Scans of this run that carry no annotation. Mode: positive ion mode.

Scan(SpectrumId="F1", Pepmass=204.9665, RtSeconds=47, MZ=[132.0744,143.0678,144.0811,146.0184,146.0569,159.1000,170.0560,188.0699,188.1239,189.0700,199.0688], I=[6.9,5.1,9.9,5.1,9.9,8.8,6.7,100.0,4.8,15.8,4.8])

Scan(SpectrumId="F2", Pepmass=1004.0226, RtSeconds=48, MZ=[247.7499,462.8245,606.8520,652.1874,700.7007,733.8018,788.8199,922.0085,926.0300,943.6865,943.8784,943.9167,944.0106,944.9980,945.9995,946.0255], I=[4.5,7.0,5.5,8.0,6.4,7.4,5.7,6.0,3.5,4.7,8.2,7.6,100.0,44.8,4.9,5.8])

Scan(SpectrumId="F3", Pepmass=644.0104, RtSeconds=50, MZ=[360.2283,494.9012], I=[100.0,53.6])

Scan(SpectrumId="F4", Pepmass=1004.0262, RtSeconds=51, MZ=[424.0178,510.5002,565.9692,610.6942,637.0397,641.4346,654.9111,657.9518,685.6816,714.8541,762.0337,924.1523,943.6376,943.9964,944.9963,945.4522,945.9891,949.2907], I=[7.4,13.5,6.9,7.9,8.6,4.4,5.4,12.8,7.9,10.6,5.4,3.4,5.9,100.0,25.6,5.2,10.6,3.2])

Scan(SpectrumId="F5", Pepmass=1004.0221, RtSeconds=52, MZ=[333.9593,418.4662,510.5035,698.6533,730.8829,738.8420,902.0094,943.8624,943.9178,943.9892,945.0062,946.0020], I=[6.9,4.9,4.2,3.7,3.8,4.2,5.7,4.1,7.9,100.0,23.2,13.9])

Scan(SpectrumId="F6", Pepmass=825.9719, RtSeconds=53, MZ=[229.9193,245.8914,246.9196,247.8908,254.9269,274.9211,295.9207,335.9059,353.9644,355.8983,357.9148,370.9756,468.9111,471.9132,482.8759,505.8476,523.9536,559.9547,581.9288,592.6846,693.9414,694.8048,694.9605,695.9491,716.0408,748.0145,823.0153,825.9735], I=[5.2,6.8,5.2,15.7,10.9,10.7,9.1,9.5,11.8,4.1,6.6,11.4,7.0,4.3,6.4,6.4,6.6,7.4,11.0,3.5,7.2,8.9,5.8,10.3,6.6,5.8,4.8,100.0])

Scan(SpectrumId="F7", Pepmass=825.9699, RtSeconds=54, MZ=[171.9475,243.8895,245.8923,264.8930,266.8862,314.8915,342.9111,346.9406,453.9566,469.9227,545.9523,552.8362,581.9446,583.3640,622.0256,628.1209,634.1329,659.9749,677.9759,683.0074,693.9348,693.9582,825.9645], I=[15.9,32.9,14.9,10.8,20.0,5.4,10.8,10.8,20.3,9.2,10.2,9.5,12.5,8.5,28.1,9.2,11.5,14.2,12.5,8.8,17.6,25.4,100.0])

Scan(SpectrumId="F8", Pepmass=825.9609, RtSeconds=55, MZ=[205.0943,228.9057,245.8818,248.2256,254.9265,264.8672,266.9499,273.8975,312.7865,349.9692,354.9297,360.8891,415.9691,444.9502,449.9164,491.9260,498.9487,541.9391,558.0101,563.9515,587.7629,617.1425,693.9258,710.8810,822.0182,825.9603], I=[7.8,4.5,8.6,2.1,5.6,4.4,2.4,6.9,9.2,1.7,6.8,6.8,4.1,3.6,8.1,4.2,3.9,4.4,6.0,6.5,5.0,2.7,7.5,7.7,9.2,100.0])

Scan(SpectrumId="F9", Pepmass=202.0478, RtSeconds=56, MZ=[97.0899,181.0562,202.0492], I=[8.3,13.1,100.0])

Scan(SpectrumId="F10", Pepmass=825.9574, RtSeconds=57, MZ=[205.0885,228.9182,243.8893,245.8948,247.8835,263.9084,263.9835,284.8585,291.0253,320.9150,329.9728,347.9475,358.8875,359.9204,391.9562,413.9397,451.9014,469.9210,543.1296,581.9490,583.9289,621.8420,622.0494,693.9584,695.8956,713.9763,789.9777,825.9647], I=[15.0,15.8,14.7,22.6,24.8,12.0,18.4,15.0,25.9,17.7,13.5,12.8,22.2,12.0,15.4,18.0,14.3,13.2,15.4,16.9,25.9,15.0,27.4,18.8,13.2,15.0,21.4,100.0])

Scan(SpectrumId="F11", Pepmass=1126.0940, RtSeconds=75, MZ=[188.0712,188.9776,189.0827,205.0944,206.1065,283.1131,565.9744,677.9793,689.2122,790.9915,922.0123,922.2709,922.4818,922.9338,923.0386,934.9172,1037.9020], I=[31.5,4.4,13.3,100.0,17.0,12.0,13.1,13.6,6.0,5.1,59.5,6.7,9.9,6.0,5.7,4.6,3.5])

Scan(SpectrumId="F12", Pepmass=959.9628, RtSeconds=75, MZ=[318.0498,453.9423,489.9372,566.9484,657.9985,696.8959,832.5775,902.0182,950.5004,953.1879,957.9940,959.9752], I=[9.6,4.2,5.7,6.6,5.3,5.9,5.9,4.8,11.8,2.6,15.8,100.0])

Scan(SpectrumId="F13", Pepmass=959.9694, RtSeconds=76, MZ=[209.9489,312.1516,403.9773,438.9606,468.9201,619.9638,623.0330,644.0032,703.1651,769.9949,783.1520,882.7609,902.0103,957.9633,959.9601], I=[10.6,4.7,9.1,10.9,11.4,5.2,6.7,8.8,9.1,7.8,7.3,5.4,13.0,8.8,100.0])

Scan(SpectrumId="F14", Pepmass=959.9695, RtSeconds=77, MZ=[336.1932,342.0458,395.4783,545.9805,579.9678,601.8201,621.7883,644.9960,661.9297,676.9947,720.9276,780.9587,841.8698,947.1842,957.9880], I=[58.2,30.4,15.2,57.0,48.1,67.1,55.7,41.8,49.4,32.9,35.4,26.6,43.0,41.8,100.0])

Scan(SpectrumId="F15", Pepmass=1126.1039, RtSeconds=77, MZ=[147.0622,188.0317,188.0672,189.0773,205.0959,206.1005,207.0627,229.9199,285.9758,454.9478,508.7401,678.9810,790.0185,921.9927,922.9999,923.0599,944.0001], I=[3.9,3.3,50.0,10.5,100.0,17.8,3.5,3.4,4.4,3.1,3.3,3.3,3.8,18.2,5.5,5.5,5.2])

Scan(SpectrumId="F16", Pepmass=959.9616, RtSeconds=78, MZ=[112.0390,249.0461,300.9247,366.9428,410.9637,413.9295,473.9552,540.8173,545.9636,565.9608,579.9354,581.1379,599.9554,608.7418,614.8610,658.9711,677.9043,679.0154,694.9313,713.9493,714.9541,757.1420,786.3912,902.0591,906.1336,957.8962,957.9981,959.9568], I=[8.5,14.6,13.4,10.2,8.5,10.7,6.1,8.5,13.6,7.8,9.0,8.0,16.3,10.4,8.0,6.6,11.2,9.9,11.9,4.9,11.7,6.1,10.2,7.3,5.6,4.6,25.0,100.0])

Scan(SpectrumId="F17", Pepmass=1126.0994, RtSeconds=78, MZ=[144.0810,188.0678,189.0670,205.0965,206.0885,421.0020,508.1258,508.8402,565.9028,572.2665,589.0746,602.8433,678.0178,922.0044,923.0139,939.2296,1034.9435], I=[3.8,46.4,3.2,100.0,8.5,4.4,3.7,3.8,3.4,4.8,3.7,3.5,3.3,29.7,6.8,3.3,4.9])

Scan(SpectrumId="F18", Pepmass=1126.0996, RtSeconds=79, MZ=[82.9505,159.0581,188.0692,189.0741,205.0949,206.0964,207.1023,258.9245,284.1113,483.1012,501.8994,677.9935,701.0833,922.0181,923.0252], I=[6.5,3.7,74.8,8.8,100.0,18.8,4.2,4.0,3.3,4.9,5.2,3.5,3.1,25.1,7.4])

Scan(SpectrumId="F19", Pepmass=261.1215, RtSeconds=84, MZ=[107.0440,155.0775,189.1151,236.9706,237.0128,239.8836], I=[20.6,95.9,52.1,63.1,100.0,50.7])

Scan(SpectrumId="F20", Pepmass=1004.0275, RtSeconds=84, MZ=[249.0623,319.0244,396.9668,486.9284,502.7260,739.2559,769.9626,901.9866,923.0148,943.7064,943.9817,944.8693,944.9909,945.9366,945.9910,969.2136], I=[12.5,7.2,5.0,3.7,3.5,5.1,4.3,4.3,5.8,8.8,100.0,8.7,10.6,3.7,3.4,5.7])

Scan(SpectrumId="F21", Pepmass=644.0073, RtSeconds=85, MZ=[363.0501,365.1090,469.0700,472.3242,581.3049,644.0133], I=[25.6,12.6,13.3,13.3,5.6,100.0])

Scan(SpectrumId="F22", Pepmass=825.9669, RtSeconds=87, MZ=[205.0943,245.8975,249.8927,250.9089,263.8942,269.8375,330.9625,337.9008,339.8924,357.9077,358.8978,449.8845,449.9211,452.9518,461.2090,487.9202,559.9438,581.9209,622.0202,693.9380,694.9279,713.9323,723.0371,823.0278,825.9629], I=[13.5,13.5,16.8,14.3,10.4,5.5,11.5,11.5,15.9,12.9,19.2,12.9,8.2,9.9,9.3,9.6,15.7,9.6,17.6,29.4,19.5,7.4,11.0,9.3,100.0])

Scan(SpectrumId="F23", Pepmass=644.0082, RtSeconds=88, MZ=[458.8083,488.5738,537.1671,591.1312,629.2111,644.0014], I=[6.3,17.7,6.0,9.4,4.4,100.0])

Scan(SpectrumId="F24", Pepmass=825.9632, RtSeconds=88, MZ=[140.1145,188.0728,228.9136,245.8649,245.8835,245.9117,263.9024,264.8852,302.9851,357.8752,446.8279,469.8956,469.9279,471.9153,559.9213,561.9181,581.9268,582.9163,583.9250,622.0023,622.0454,676.5950,693.9512,756.7347,822.8607,823.0497,825.9700], I=[3.8,18.4,18.7,14.9,10.8,6.3,53.0,13.0,7.6,13.6,15.2,15.9,10.2,11.4,17.5,7.6,31.4,20.0,11.1,7.6,10.5,10.5,11.1,16.8,12.1,16.8,100.0])

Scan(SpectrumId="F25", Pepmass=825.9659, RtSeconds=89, MZ=[193.9533,234.9258,245.8941,255.9919,264.8908,265.8943,302.9256,321.0628,335.9063,337.8541,337.8921,357.9238,469.9294,543.8262,573.4031,579.9432,581.9349,584.9225,593.9761,689.9896,693.9479,696.8987,707.9841,764.6436,795.1268,823.0201,825.9647], I=[7.3,7.7,14.4,11.7,5.7,10.4,7.5,7.5,9.1,8.0,8.9,8.6,15.1,8.2,6.4,6.9,12.0,9.1,4.9,3.8,3.1,5.3,6.0,4.4,16.2,9.3,100.0])

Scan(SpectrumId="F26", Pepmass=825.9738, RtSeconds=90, MZ=[185.9004,201.9222,243.9057,245.8893,247.8760,265.9517,317.9448,348.9662,357.9157,359.8574,391.9225,429.8911,430.1105,469.9066,471.9214,549.0309,581.9350,582.9739,583.9091,622.0255,673.9559,693.9233,693.9625,695.9509,711.9431,824.1941,825.9764], I=[10.4,13.4,12.9,14.4,10.2,13.4,11.9,9.2,7.4,12.4,8.9,9.4,8.4,8.7,9.7,5.7,9.4,7.4,5.7,6.7,8.4,7.4,8.7,10.7,6.2,5.2,100.0])

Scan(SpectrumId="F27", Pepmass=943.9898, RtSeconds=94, MZ=[320.9177,376.8412,442.8201,572.8414,628.0225,670.9325,678.9714,716.2908,789.9659,902.0308,903.0066,943.9891], I=[1.4,3.2,3.4,1.2,4.2,2.1,3.8,2.9,3.1,3.2,3.2,100.0])

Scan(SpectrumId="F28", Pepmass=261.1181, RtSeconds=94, MZ=[178.1007,213.0365,233.1252,245.0665,245.0907,259.1243], I=[66.0,46.6,100.0,52.4,20.4,18.4])

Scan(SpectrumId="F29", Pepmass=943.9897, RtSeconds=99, MZ=[419.1558,480.9593,565.9338,634.2611,645.0529,685.0742,826.8009,922.0211,923.0547,931.8132,932.4636,943.9880], I=[2.7,7.2,5.0,1.7,1.7,3.0,4.2,3.5,2.2,1.5,1.1,100.0])

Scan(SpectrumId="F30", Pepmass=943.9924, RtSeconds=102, MZ=[358.7327,426.4852,445.2913,454.8048,538.8188,565.9494,612.7382,624.4203,626.9293,658.9737,664.2527,677.9399,694.7955,721.8157,789.9816,894.8168,902.0315,903.0476,932.2750,943.9952], I=[3.7,3.9,3.4,4.0,1.3,5.7,1.6,2.2,0.9,2.8,1.3,3.3,3.8,2.8,4.3,2.1,1.3,3.2,2.3,100.0])

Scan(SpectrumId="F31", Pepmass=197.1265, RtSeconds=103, MZ=[98.1051,120.0803,138.0874,174.9615,180.1093], I=[46.1,100.0,48.9,27.7,29.8])

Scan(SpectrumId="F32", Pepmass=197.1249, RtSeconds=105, MZ=[120.0792,154.9684,169.1284,170.1362,173.9823,197.1271], I=[26.5,15.4,22.8,16.6,12.7,100.0])

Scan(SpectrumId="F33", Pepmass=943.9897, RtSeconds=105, MZ=[183.0641,321.9275,516.9515,654.6935,662.5601,677.9646,790.0011,940.9611,943.9944], I=[7.2,4.3,4.9,4.0,6.8,5.4,2.7,11.6,100.0])

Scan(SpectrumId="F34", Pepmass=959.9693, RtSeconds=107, MZ=[95.1161,229.9156,283.0961,298.1129,342.9235,344.9354,357.8834,440.0244,518.9088,529.2286,536.9387,540.0665,569.9162,606.9048,660.7541,696.9723,727.3796,748.5909,916.2745,940.9796,945.5242,957.8847,957.9700,959.9715], I=[5.3,10.4,8.0,10.0,7.5,10.2,11.5,8.4,13.5,7.1,7.1,10.4,8.9,10.0,11.3,4.9,7.5,6.2,10.6,22.8,2.7,7.5,14.2,100.0])

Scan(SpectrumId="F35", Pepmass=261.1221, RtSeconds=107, MZ=[155.0663,203.0095,219.1038,233.1113,261.1260], I=[16.6,21.4,18.8,18.2,100.0])

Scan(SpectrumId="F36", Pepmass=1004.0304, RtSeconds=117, MZ=[283.1063,482.9988,485.0037,485.0477,566.9825,646.2075,649.0521,789.9133,943.9813,944.9998,945.9457,945.9911], I=[11.1,12.2,4.8,5.7,11.8,7.2,4.1,8.7,100.0,15.9,4.8,6.3])

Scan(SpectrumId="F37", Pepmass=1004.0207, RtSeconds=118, MZ=[265.1739,283.1097,320.9012,480.9123,480.9789,500.8998,529.4935,654.7979,682.6328,721.1609,749.4083,759.9487,769.9617,789.9826,882.9965,893.0470,921.9883,922.9940,943.9891,944.9934,945.9350,945.9952,946.0417], I=[7.9,14.3,9.2,8.3,8.6,8.1,11.8,4.5,4.3,9.8,5.5,7.9,4.9,4.7,5.5,5.1,5.1,11.6,100.0,32.8,7.7,4.7,4.9])

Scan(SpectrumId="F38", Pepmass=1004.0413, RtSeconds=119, MZ=[229.9214,233.1172,296.1104,296.8441,553.9547,558.9280,639.8562,681.1946,787.0937,943.9877,944.8705,944.9744,945.0211,945.0554,995.9714], I=[14.4,17.0,24.4,13.0,15.2,12.6,14.8,5.2,9.6,100.0,16.3,11.5,21.5,21.9,8.9])

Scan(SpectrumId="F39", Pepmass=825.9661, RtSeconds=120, MZ=[229.9182,232.9217,236.9531,245.8952,247.8933,248.9012,261.8752,263.9158,264.8834,282.1373,299.0647,299.9196,337.9161,339.8935,355.9073,417.7603,452.9410,549.2602,586.1785,596.8895,602.9349,612.1389,674.9934,824.3744,825.9662], I=[8.9,18.9,8.9,35.0,18.9,8.6,12.8,23.6,10.6,12.5,12.5,12.8,6.9,12.8,12.5,9.2,13.9,13.6,5.3,6.1,11.7,4.7,10.8,4.4,100.0])

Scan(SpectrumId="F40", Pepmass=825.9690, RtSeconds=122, MZ=[241.9396,245.8907,259.9388,299.1010,339.9105,358.9074,469.9188,471.8966,474.9347,495.4625,561.9372,568.2093,581.9262,610.9636,631.8255,653.9525,674.1779,682.1230,693.9288,722.3218,822.9375,825.9614], I=[8.1,6.7,9.3,4.4,8.1,7.5,9.5,8.1,4.8,10.5,10.1,5.8,12.5,5.0,6.7,7.7,7.9,7.3,11.5,8.1,7.7,100.0])

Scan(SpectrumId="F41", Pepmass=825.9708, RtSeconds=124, MZ=[201.9172,216.9470,250.9050,307.0623,321.9348,337.8972,339.8891,346.0674,381.0157,431.9297,432.9219,451.9583,452.9688,454.7443,454.9348,471.9161,499.2467,522.0342,561.9071,581.9465,583.9164,593.6855,605.1007,667.9705,693.9461,798.3522,823.0322,825.9725], I=[13.4,7.9,10.1,8.7,7.5,9.3,12.8,8.9,5.7,7.1,8.7,6.3,8.9,5.5,8.1,7.5,8.3,5.7,5.3,9.7,7.9,6.3,3.9,11.0,10.3,5.9,4.3,100.0])

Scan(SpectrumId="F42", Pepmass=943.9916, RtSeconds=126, MZ=[222.9370,245.1240,309.1463,339.9741,514.9814,565.9701,583.0024,605.0476,644.0087,677.9582,794.3694,863.9964,902.0186,943.9896], I=[5.5,7.9,4.4,5.5,4.8,10.4,3.2,4.6,4.6,6.0,1.2,2.7,2.7,100.0])

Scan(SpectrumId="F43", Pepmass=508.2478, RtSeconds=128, MZ=[110.0681,209.9491,227.1148,228.1168,273.1255,280.1298,281.0230,321.0343,374.1902,375.2144,376.0835,391.2192,393.1959,401.1863,419.1717,419.2050,420.1994,438.2282,449.9516,462.9821,491.2507,494.2058,506.2318,508.2480], I=[5.2,2.2,3.5,4.7,4.3,2.5,2.9,5.2,5.0,2.8,4.7,8.0,3.1,4.5,3.1,5.7,3.9,3.2,3.8,4.2,2.3,2.3,3.9,100.0])

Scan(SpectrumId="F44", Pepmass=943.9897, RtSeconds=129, MZ=[150.9635,321.9373,337.2175,540.9120,565.9957,566.9480,657.9839,677.9184,684.9518,691.3413,723.9263,789.9872,912.5256,923.0416,934.4417,941.6592,943.9880], I=[7.6,3.4,4.4,4.8,6.2,4.8,6.9,4.8,3.4,4.3,2.6,7.2,3.8,4.3,2.7,4.4,100.0])

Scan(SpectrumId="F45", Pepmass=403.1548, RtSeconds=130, MZ=[122.0545,129.0985,136.0451,137.0832,147.0795,227.1028,233.1384,244.0836,244.1243,245.1257,273.1636,274.1516,299.2107,314.9058,318.1724,345.1893,376.2480,380.0654,383.1602,396.2534,401.2796,403.1500], I=[11.6,13.7,10.9,10.3,8.2,6.5,10.7,8.2,60.9,11.8,8.4,10.9,23.3,9.0,11.1,7.6,6.3,5.9,5.3,5.5,10.1,100.0])

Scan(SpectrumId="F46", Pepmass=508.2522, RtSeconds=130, MZ=[110.0565,110.0699,156.0773,175.1230,181.0999,209.0522,227.1122,261.1185,277.7958,314.1209,358.1839,375.2112,391.2104,392.2280,506.1979,506.4275,508.2456], I=[20.3,28.4,11.8,17.9,11.3,9.7,30.8,14.7,17.4,3.7,16.8,7.4,21.6,14.0,12.1,9.5,100.0])

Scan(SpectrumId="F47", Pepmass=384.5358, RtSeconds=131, MZ=[101.0565,102.0449,110.0702,129.0670,155.0873,160.0880,167.0659,183.1412,188.2018,190.1340,196.0637,215.1360,217.1160,218.1112,235.1204,241.1205,244.1654,249.0967,250.1089,254.1217,259.0167,260.1411,266.1253,272.1513,296.1497,345.1598,346.1478,349.1796], I=[29.9,31.3,43.0,24.8,50.5,34.6,46.7,26.2,28.0,27.6,53.3,88.8,72.0,42.1,38.3,24.8,53.3,29.0,24.8,30.4,32.3,29.9,100.0,36.5,29.9,33.6,27.6,27.1])

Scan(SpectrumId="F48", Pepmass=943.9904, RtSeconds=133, MZ=[236.9557,354.1811,445.8937,521.2772,530.2562,538.0077,558.1731,563.9608,568.1830,589.1843,684.7226,723.1755,728.7609,760.6315,769.9829,789.9725,865.3239,881.0253,902.9846,943.9899], I=[9.2,4.9,7.2,3.6,4.7,7.7,4.7,3.9,5.3,9.5,5.3,5.2,8.3,3.8,5.9,5.2,3.9,4.7,6.9,100.0])

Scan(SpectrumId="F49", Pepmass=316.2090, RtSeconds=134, MZ=[116.0733,243.0122,316.2066], I=[16.1,12.4,100.0])

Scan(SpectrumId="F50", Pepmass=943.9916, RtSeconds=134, MZ=[301.1338,338.9685,339.2217,515.7426,575.1172,677.9584,691.2382,712.4435,719.1872,725.6358,788.2900,867.2565,902.0027,903.3467,932.4066,943.9866], I=[10.0,9.0,5.7,2.3,6.4,3.1,4.7,2.7,4.4,6.4,4.3,5.9,3.6,5.3,2.7,100.0])

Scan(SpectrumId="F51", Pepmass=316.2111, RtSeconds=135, MZ=[195.0312,235.1402,244.1301,248.1990,255.0768,304.1648,312.9736], I=[88.0,100.0,92.0,30.0,76.0,82.0,56.0])

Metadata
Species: Staphylococcus aureus
Instrument: maXis
Material: bacterial isolate extract
Clinical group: atopic dermatitis
Extract: ethyl acetate/methanol 50/50, SPE Oasis HLB
Study: Staphylococcus aureus with Solid Phase Extraction
Keywords: metabolomics, LC-MS
